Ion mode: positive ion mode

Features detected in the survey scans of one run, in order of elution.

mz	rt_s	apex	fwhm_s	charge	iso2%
440.356	749	6.0e1	5	-	-
128.952	749	2.9e1	33	-	-
380.324	749	3.1e1	3	-	-
184.987	750	6.1e1	4	-	-
512.414	751	4.9e1	14	-	-
366.316	752	3.1e1	6	-	-
158.963	753	7.7e1	34	-	-
121.959	754	3.7e1	98	-	-
141.923	754	3.0e1	14	-	-
205.085	755	3.1e1	13	-	-
184.983	755	6.4e1	13	-	-
139.928	755	3.2e1	13	-	-
600.466	756	3.7e1	13	-	-
279.156	756	3.7e1	3	-	-
468.385	757	4.7e1	6	-	-
600.475	757	3.7e1	10	-	-
440.361	758	5.5e1	4	-	-
182.962	758	5.2e1	9	-	-
141.960	758	4.2e1	5	-	-
556.444	759	5.3e1	16	-	-
113.966	760	4.8e1	38	-	-
279.161	761	3.6e1	12	-	-
396.339	762	4.9e1	18	-	-
112.518	762	3.6e1	24	-	-
468.398	763	4.0e1	4	-	-
139.926	763	3.9e1	9	-	-
140.993	763	3.4e1	3	-	-
572.437	766	3.7e1	3	-	-
454.367	766	3.1e1	5	-	-
149.024	767	1.4e2	28	-	-
205.086	767	3.9e1	12	-	-
279.159	767	3.7e1	10	-	-
468.383	768	5.0e1	5	-	-
556.439	768	4.2e1	6	-	-
454.376	768	3.8e1	18	-	-
186.971	769	5.3e1	4	-	-
512.415	769	5.2e1	17	1	-
184.987	769	6.8e1	16	-	-
556.434	771	4.3e1	15	-	-
130.963	771	3.3e1	14	-	-
424.365	771	3.7e1	14	-	-
153.954	772	5.0e1	4	-	-
440.360	772	5.4e1	16	-	-
468.392	773	4.7e1	7	-	-
141.984	773	3.8e1	8	-	-
335.278	773	3.9e1	11	-	-
366.321	774	3.7e1	4	-	-
153.952	775	5.6e1	10	-	-
165.987	775	3.2e1	21	-	-
141.925	775	3.0e1	3	-	-
182.961	776	6.7e1	5	-	-
104.506	776	4.4e1	146	-	-
228.231	776	2.9e1	9	-	-
484.388	777	6.0e1	6	-	-
335.281	777	4.2e1	7	-	-
125.958	778	3.7e1	4	1	-
139.925	778	3.4e1	10	-	-
156.988	779	3.5e1	7	-	-
158.003	780	5.7e1	27	-	-
468.388	780	4.4e1	7	-	-
223.990	780	3.1e1	16	-	-
600.454	780	3.0e1	8	-	-
140.995	780	3.3e1	13	-	-
396.334	781	3.7e1	4	-	-
512.406	782	4.9e1	8	-	-
139.928	782	3.1e1	4	-	-
165.990	782	2.9e1	5	-	-
440.355	783	5.0e1	9	-	-
528.408	783	4.8e1	16	-	-
600.463	783	3.6e1	3	-	-
149.026	783	3.8e1	8	-	-
174.959	784	2.8e1	21	-	-
223.992	784	3.6e1	4	-	-
454.373	786	4.8e1	23	-	-
139.925	787	3.4e1	8	-	-
570.465	787	3.4e1	6	-	-
556.433	787	4.0e1	6	-	-
141.983	788	4.9e1	9	-	-
424.365	788	4.5e1	5	-	-
141.921	788	2.9e1	6	-	-
223.988	789	3.9e1	7	-	-
512.409	791	4.8e1	7	-	-
410.358	791	4.7e1	22	-	-
484.382	792	6.6e1	14	-	-
153.952	792	5.1e1	21	-	-
394.343	792	3.2e1	16	-	-
223.992	794	4.3e1	7	-	-
482.393	795	3.1e1	6	-	-
141.988	795	3.8e1	5	-	-
186.975	796	5.8e1	9	-	-
101.071	797	5.3e1	27	-	-
143.962	797	5.1e1	49	-	-
529.428	797	3.0e1	8	-	-
408.361	797	3.7e1	4	-	-
658.510	797	3.6e1	19	1	-
366.369	797	3.6e1	3	-	-
141.923	798	3.1e1	20	-	-
396.342	799	4.2e1	20	-	-
424.374	799	3.9e1	4	-	-
130.009	799	3.6e1	18	-	-
125.961	799	3.2e1	12	-	-
165.987	799	3.2e1	18	-	-
190.982	799	2.9e1	10	-	-
379.306	800	3.5e1	10	-	-
440.360	800	5.4e1	18	-	-
158.004	801	4.8e1	28	-	-
454.381	801	4.2e1	5	-	-
468.366	801	3.6e1	5	-	-
121.960	801	3.2e1	28	-	-
140.996	801	5.5e1	17	-	-
422.375	801	3.9e1	10	-	-
746.567	801	3.3e1	4	-	-
572.433	802	3.1e1	6	-	-
180.952	802	2.9e1	4	-	-
512.405	802	3.7e1	8	-	-
498.399	802	3.3e1	23	-	-
658.516	802	3.2e1	7	-	-
542.417	802	2.9e1	8	-	-
436.388	802	2.8e1	5	-	-
572.441	803	3.7e1	24	-	-
658.503	804	3.5e1	5	-	-
174.959	804	2.9e1	6	-	-
141.960	805	4.3e1	8	-	-
454.372	805	3.8e1	9	-	-
143.964	806	5.1e1	4	-	-
140.998	806	4.3e1	3	-	-
113.016	807	3.7e1	41	-	-
498.397	807	3.6e1	9	-	-
410.363	808	5.5e1	10	-	-
528.415	808	6.0e1	29	-	-
482.406	809	4.3e1	6	-	-
149.954	809	1.1e2	199	-	-
445.322	809	3.0e1	4	-	-
223.989	810	4.3e1	14	-	-
556.434	810	3.0e1	6	1	-
158.964	810	4.8e1	9	-	-
468.392	810	3.5e1	3	-	-
190.980	810	3.4e1	14	-	-
141.987	811	4.6e1	13	-	-
139.927	811	4.3e1	22	-	-
542.429	811	3.1e1	12	-	-
396.337	811	4.6e1	3	-	-
436.389	811	3.1e1	11	-	-
513.431	812	3.3e1	3	-	-
379.303	812	2.9e1	5	-	-
702.533	812	4.1e1	3	-	-
335.278	812	4.0e1	34	-	-
165.989	812	3.4e1	9	-	-
125.966	813	3.2e1	5	-	-
186.981	813	4.9e1	9	-	-
115.966	814	5.1e1	80	-	-
529.426	814	3.2e1	8	-	-
484.379	814	6.3e1	9	-	-
440.356	814	5.3e1	4	-	-
834.628	814	5.2e1	7	-	-
422.367	815	3.5e1	4	-	-
174.960	816	3.0e1	8	-	-
154.972	816	3.3e1	4	-	-
366.374	817	6.4e1	3	-	-
410.358	817	6.2e1	8	-	-
425.217	817	3.4e1	15	-	-
165.986	817	3.3e1	5	-	-
498.404	817	3.1e1	3	-	-
182.962	817	8.3e1	33	-	-
143.960	817	6.3e1	18	-	-
556.450	817	3.9e1	11	-	-
186.979	818	6.0e1	4	-	-
410.354	818	5.0e1	9	-	-
487.381	818	3.3e1	8	-	-
443.333	818	3.1e1	9	-	-
448.398	818	3.1e1	3	-	-
141.925	818	3.1e1	15	-	-
450.410	818	2.9e1	3	-	-
113.017	819	5.7e1	26	-	-
329.159	819	4.0e1	8	-	-
542.424	819	3.0e1	4	-	-
379.305	819	2.9e1	8	-	-
366.366	819	7.4e1	9	-	-
835.611	819	3.0e1	4	-	-
403.233	820	7.1e1	6	-	-
702.531	820	5.3e1	4	-	-
190.982	821	2.9e1	5	-	-
158.965	821	3.5e1	13	-	-
141.000	822	4.8e1	4	-	-
423.344	822	3.7e1	4	-	-
243.887	822	3.1e1	21	-	-
791.593	822	3.1e1	3	-	-
145.957	822	2.8e1	10	-	-
186.982	823	5.3e1	5	1	25
190.976	823	3.2e1	3	-	-
440.360	823	6.2e1	4	-	-
834.616	823	5.1e1	11	-	-
141.984	824	5.2e1	6	-	-
600.476	824	3.9e1	7	-	-
140.997	824	5.4e1	26	-	-
223.988	824	3.9e1	4	-	-
659.521	825	3.9e1	10	-	-
421.353	825	2.9e1	15	-	-
412.384	825	2.8e1	6	-	-
746.571	825	7.1e1	5	-	-
878.655	825	3.6e1	3	-	-
422.369	825	3.3e1	6	-	-
438.385	826	6.0e1	6	-	-
556.439	826	3.4e1	8	-	-
465.403	826	2.9e1	5	-	-
182.962	827	8.9e1	42	-	-
174.963	827	3.0e1	7	-	-
186.980	828	5.9e1	10	-	-
484.385	828	6.4e1	17	-	-
408.360	828	3.6e1	9	-	-
746.561	829	8.3e1	18	-	-
834.623	829	5.8e1	21	-	-
401.286	829	3.1e1	22	-	-
482.406	830	6.1e1	4	-	-
121.960	830	3.7e1	41	-	-
422.375	830	3.2e1	12	-	-
526.434	830	6.9e1	17	-	-
410.361	830	6.2e1	9	-	-
468.387	830	4.6e1	18	-	-
529.435	830	3.6e1	12	-	-
434.375	830	3.0e1	14	-	-
556.445	831	4.4e1	11	-	-
165.989	831	3.3e1	14	-	-
156.996	831	2.8e1	4	-	-
747.569	831	4.8e1	12	-	-
512.417	831	4.5e1	24	-	-
496.427	832	3.4e1	6	-	-
180.956	832	3.2e1	9	-	-
790.591	832	8.0e1	38	-	-
526.430	832	7.8e1	3	-	-
572.443	832	4.8e1	10	-	-
141.923	832	3.6e1	9	-	-
614.485	833	1.1e2	8	1	-
143.962	833	6.5e1	16	-	-
424.371	833	6.5e1	14	-	-
454.379	833	5.0e1	13	-	-
513.427	833	3.3e1	5	-	-
438.390	834	6.2e1	7	-	-
485.389	834	2.9e1	7	-	-
747.563	835	4.9e1	7	1	-
616.475	835	3.9e1	5	-	-
448.385	835	3.0e1	8	-	-
436.391	835	4.2e1	6	-	-
529.452	835	3.8e1	5	-	-
408.354	835	3.4e1	4	-	-
439.392	836	3.5e1	5	-	-
165.989	836	3.4e1	6	-	-
702.539	836	1.1e2	36	-	-
746.565	836	9.2e1	27	-	-
243.885	836	5.3e1	5	-	-
335.278	836	3.3e1	3	-	-
449.382	836	2.9e1	9	-	-
434.367	836	2.8e1	8	-	-
484.386	837	7.1e1	6	-	-
572.449	837	4.9e1	9	-	-
280.261	837	4.5e1	6	-	-
139.927	837	3.4e1	8	-	-
190.983	837	2.9e1	11	-	-
440.360	838	5.9e1	15	-	-
223.989	838	5.7e1	21	-	-
529.438	838	5.1e1	12	-	-
335.276	838	4.6e1	4	-	-
158.967	838	3.9e1	11	-	-
703.544	839	5.9e1	23	-	-
475.409	839	4.7e1	10	-	-
145.956	839	2.8e1	12	-	-
424.381	839	6.4e1	5	-	-
410.355	839	6.0e1	9	-	-
659.512	839	5.7e1	10	-	-
340.357	839	5.6e1	5	-	-
468.391	840	4.6e1	7	-	-
475.400	840	4.2e1	6	-	-
158.002	840	3.1e1	6	-	-
615.489	840	5.9e1	16	-	-
512.410	840	5.4e1	11	-	-
464.418	840	3.9e1	8	-	-
672.529	840	3.2e1	11	-	-
102.508	841	9.4e1	242	-	-
426.401	841	3.7e1	7	-	-
451.396	841	3.0e1	5	-	-
542.442	841	3.3e1	6	-	-
366.317	841	3.1e1	4	-	-
335.281	842	3.9e1	4	-	-
186.983	842	6.2e1	6	-	-
659.507	842	5.6e1	4	-	-
141.987	842	5.4e1	5	-	-
450.406	842	4.4e1	19	-	-
760.581	842	3.1e1	9	-	-
614.487	843	1.4e2	49	-	-
484.385	843	7.3e1	9	-	-
454.385	843	6.1e1	4	-	-
571.464	843	4.8e1	13	-	-
139.924	843	3.4e1	21	-	-
180.953	843	2.8e1	9	-	-
443.334	843	3.9e1	13	-	-
468.382	843	3.8e1	4	-	-
584.470	843	3.8e1	4	-	-
379.305	843	2.9e1	7	-	-
526.430	844	1.1e2	12	1	-
340.361	844	5.3e1	11	-	-
462.408	844	4.1e1	3	-	-
436.384	844	3.6e1	6	-	-
542.434	844	3.3e1	8	-	-
149.024	844	3.2e1	40	-	-
528.414	844	6.5e1	24	-	-
452.405	845	7.7e1	7	-	-
791.597	845	3.7e1	12	-	-
366.327	845	3.4e1	6	-	-
284.913	845	3.3e1	4	-	-
190.979	845	3.2e1	10	-	-
422.365	845	3.0e1	5	-	-
180.957	845	3.0e1	6	-	-
672.521	845	3.2e1	4	-	-
460.382	845	2.9e1	4	-	-
243.884	846	4.2e1	6	-	-
340.358	846	6.2e1	14	-	-
716.563	847	3.2e1	5	-	-
663.467	847	2.8e1	8	-	-
487.372	847	4.4e1	5	-	-
747.565	847	4.2e1	5	-	-
399.315	847	3.1e1	4	-	-
448.380	847	3.0e1	7	-	-
570.459	848	1.4e2	52	-	-
165.988	848	3.5e1	14	-	-
465.396	848	5.2e1	8	-	-
422.371	848	3.7e1	6	-	-
379.307	848	3.2e1	2	-	-
410.359	849	6.8e1	7	-	-
140.995	849	6.2e1	15	-	-
452.400	849	7.6e1	4	-	-
528.421	849	6.5e1	11	-	-
436.392	849	3.7e1	11	-	-
352.312	849	3.2e1	4	-	-
153.955	850	5.3e1	4	-	-
659.517	850	5.0e1	4	-	-
584.480	850	3.8e1	8	-	-
401.283	850	3.0e1	6	-	-
466.424	850	4.7e1	4	-	-
553.433	850	4.0e1	5	-	-
380.328	850	3.0e1	8	-	-
660.504	850	2.9e1	8	-	-
509.394	850	2.9e1	6	-	-
184.986	851	1.3e2	49	-	-
463.404	851	3.7e1	9	-	-
454.387	851	6.2e1	8	-	-
424.379	851	6.0e1	6	-	-
421.351	851	5.2e1	17	-	-
443.333	851	4.6e1	5	-	-
379.313	851	4.4e1	4	-	-
356.391	852	6.1e1	3	-	-
747.573	852	4.5e1	5	-	-
151.952	852	7.3e1	84	-	-
498.409	852	5.3e1	10	-	-
180.955	852	3.3e1	9	-	-
658.511	853	1.3e2	64	-	-
438.389	853	9.8e1	29	-	-
476.413	853	5.5e1	5	-	-
571.463	853	5.3e1	11	-	-
475.408	853	4.7e1	5	-	-
530.460	853	3.2e1	6	-	-
424.371	853	6.1e1	10	-	-
103.507	853	5.6e1	203	-	-
243.888	853	4.6e1	6	-	-
628.507	853	4.1e1	7	-	-
141.923	853	3.5e1	21	-	-
144.982	853	3.4e1	8	-	-
575.412	853	2.9e1	8	-	-
678.259	854	4.2e1	12	1	-
352.316	854	3.4e1	8	-	-
491.433	854	3.2e1	11	-	-
482.406	854	9.4e1	20	-	-
153.953	854	5.6e1	20	-	-
476.421	854	4.3e1	4	-	-
451.396	854	3.0e1	5	-	-
661.230	855	1.1e2	12	1	-
527.436	855	6.3e1	6	-	-
450.401	855	4.8e1	14	-	-
356.387	855	4.1e1	7	-	-
335.274	855	4.1e1	6	-	-
478.433	855	3.7e1	6	-	-
492.456	855	3.4e1	7	-	-
584.476	855	3.3e1	2	-	-
450.410	855	4.1e1	9	-	-
702.540	856	1.1e2	30	-	-
615.495	856	5.8e1	17	-	-
462.409	856	3.7e1	8	-	-
174.959	856	3.4e1	8	-	-
519.458	856	3.0e1	7	-	-
492.442	856	2.9e1	5	-	-
570.453	856	1.2e2	6	-	-
540.442	856	4.6e1	14	-	-
366.324	856	3.6e1	7	-	-
628.487	856	3.2e1	4	-	-
142.992	856	3.0e1	10	-	-
448.394	856	3.0e1	10	-	-
678.254	857	4.8e1	7	-	-
190.983	857	3.1e1	14	-	-
436.387	857	4.5e1	5	-	-
449.378	857	3.5e1	6	-	-
488.410	857	3.4e1	10	-	-
